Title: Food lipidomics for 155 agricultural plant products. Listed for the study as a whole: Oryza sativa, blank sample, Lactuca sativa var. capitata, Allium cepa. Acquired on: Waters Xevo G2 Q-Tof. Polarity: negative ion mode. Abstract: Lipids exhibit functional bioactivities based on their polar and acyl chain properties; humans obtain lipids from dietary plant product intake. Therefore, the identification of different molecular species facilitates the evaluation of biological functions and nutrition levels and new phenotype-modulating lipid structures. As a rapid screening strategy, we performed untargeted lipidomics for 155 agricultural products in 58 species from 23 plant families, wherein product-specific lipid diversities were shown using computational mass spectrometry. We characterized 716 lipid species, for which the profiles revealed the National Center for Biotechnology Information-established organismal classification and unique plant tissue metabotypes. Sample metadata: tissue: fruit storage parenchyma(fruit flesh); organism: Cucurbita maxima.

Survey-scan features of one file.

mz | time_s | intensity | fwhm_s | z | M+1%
737.439 | 691 | 2.5e2 | 1 | - | -
112.997 | 691 | 2.4e2 | 3 | - | -
144.874 | 692 | 5.0e2 | 2 | - | -
672.465 | 692 | 3.7e2 | 3 | - | -
320.715 | 692 | 3.6e2 | 3 | - | -
767.409 | 692 | 2.7e2 | 2 | - | -
100.932 | 692 | 4.2e2 | 1 | - | -
124.048 | 693 | 3.7e2 | 1 | - | -
106.040 | 693 | 3.7e2 | 2 | - | -
146.961 | 693 | 3.8e2 | 1 | - | -
219.844 | 694 | 2.7e2 | 2 | - | -
107.022 | 695 | 2.8e2 | 1 | - | -
322.714 | 695 | 2.6e2 | 3 | - | -
695.461 | 695 | 6.7e2 | 2 | - | -
144.881 | 695 | 4.0e2 | 3 | - | -
182.838 | 695 | 2.7e2 | 2 | - | -
693.457 | 696 | 6.3e2 | 3 | - | -
320.719 | 696 | 3.7e2 | 1 | - | -
143.945 | 696 | 2.4e2 | 2 | - | -
692.431 | 696 | 2.4e2 | 3 | - | -
485.286 | 696 | 2.3e2 | 5 | - | -
673.475 | 696 | 3.6e2 | 5 | - | -
134.038 | 696 | 3.2e2 | 2 | - | -
697.482 | 696 | 5.2e2 | 2 | - | -
148.050 | 696 | 2.5e2 | 2 | - | -
138.020 | 696 | 2.3e2 | 3 | - | -
124.052 | 696 | 2.2e2 | 4 | - | -
219.844 | 696 | 5.5e2 | 3 | - | -
106.043 | 696 | 3.5e2 | 2 | - | -
137.039 | 696 | 2.4e2 | 2 | - | -
142.883 | 697 | 4.0e2 | 3 | - | -
324.712 | 697 | 2.7e2 | 1 | - | -
160.843 | 697 | 2.6e2 | 3 | - | -
123.057 | 697 | 2.4e2 | 2 | - | -
694.449 | 697 | 3.1e2 | 4 | - | -
187.940 | 697 | 2.5e2 | 2 | - | -
756.467 | 698 | 3.1e2 | 2 | - | -
672.452 | 698 | 2.2e2 | 2 | - | -
197.808 | 698 | 5.4e2 | 5 | - | -
695.474 | 698 | 5.1e2 | 2 | - | -
146.969 | 698 | 2.4e2 | 4 | - | -
144.879 | 699 | 3.8e2 | 2 | - | -
288.748 | 699 | 2.3e2 | 3 | - | -
670.453 | 700 | 6.1e2 | 10 | - | -
219.848 | 700 | 3.3e2 | 1 | - | -
137.010 | 700 | 3.1e2 | 2 | - | -
754.429 | 700 | 2.2e2 | 2 | - | -
696.467 | 700 | 2.8e2 | 2 | - | -
158.975 | 700 | 3.2e2 | 2 | - | -
144.882 | 700 | 4.0e2 | 4 | - | -
293.171 | 700 | 3.3e2 | 1 | - | -
106.039 | 700 | 3.0e2 | 1 | - | -
732.441 | 701 | 2.6e2 | 2 | - | -
127.051 | 701 | 2.5e2 | 3 | - | -
671.472 | 701 | 6.4e2 | 3 | - | -
110.035 | 701 | 3.2e2 | 2 | - | -
769.438 | 701 | 2.9e2 | 1 | - | -
136.054 | 701 | 2.5e2 | 2 | - | -
255.822 | 701 | 2.2e2 | 3 | - | -
187.943 | 702 | 4.8e2 | 1 | - | -
142.881 | 702 | 4.1e2 | 2 | - | -
673.471 | 702 | 3.0e2 | 5 | - | -
121.037 | 702 | 6.4e2 | 2 | - | -
430.628 | 703 | 4.4e2 | 2 | - | -
158.973 | 703 | 2.4e2 | 2 | - | -
696.459 | 703 | 2.8e2 | 2 | - | -
199.807 | 703 | 3.6e2 | 3 | - | -
142.885 | 703 | 3.2e2 | 2 | - | -
100.936 | 704 | 3.3e2 | 3 | - | -
485.283 | 704 | 2.8e2 | 3 | - | -
187.945 | 705 | 2.7e2 | 2 | - | -
123.056 | 705 | 2.9e2 | 2 | - | -
100.934 | 705 | 3.9e2 | 3 | - | -
670.459 | 706 | 5.6e2 | 2 | - | -
160.843 | 706 | 3.8e2 | 1 | - | -
320.719 | 706 | 4.2e2 | 3 | - | -
106.042 | 706 | 2.5e2 | 2 | - | -
124.052 | 706 | 2.3e2 | 4 | - | -
129.939 | 707 | 3.0e2 | 2 | - | -
195.814 | 707 | 2.7e2 | 2 | - | -
130.042 | 707 | 2.6e2 | 2 | - | -
110.038 | 707 | 3.8e2 | 1 | - | -
692.443 | 707 | 3.3e2 | 3 | - | -
322.715 | 708 | 6.5e2 | 1 | - | -
123.056 | 708 | 3.5e2 | 2 | - | -
142.883 | 708 | 2.7e2 | 5 | - | -
136.052 | 708 | 4.4e2 | 1 | - | -
695.467 | 708 | 4.0e2 | 2 | - | -
139.007 | 709 | 2.5e2 | 2 | - | -
144.883 | 709 | 5.7e2 | 4 | - | -
691.438 | 709 | 4.6e2 | 4 | - | -
693.463 | 709 | 7.1e2 | 2 | - | -
182.839 | 709 | 2.4e2 | 2 | - | -
732.436 | 709 | 2.2e2 | 3 | - | -
776.421 | 711 | 2.8e2 | 2 | - | -
695.454 | 711 | 5.1e2 | 2 | - | -
697.480 | 711 | 4.7e2 | 2 | - | -
754.434 | 711 | 2.5e2 | 2 | - | -
224.900 | 711 | 2.4e2 | 3 | - | -
146.964 | 711 | 2.7e2 | 3 | - | -
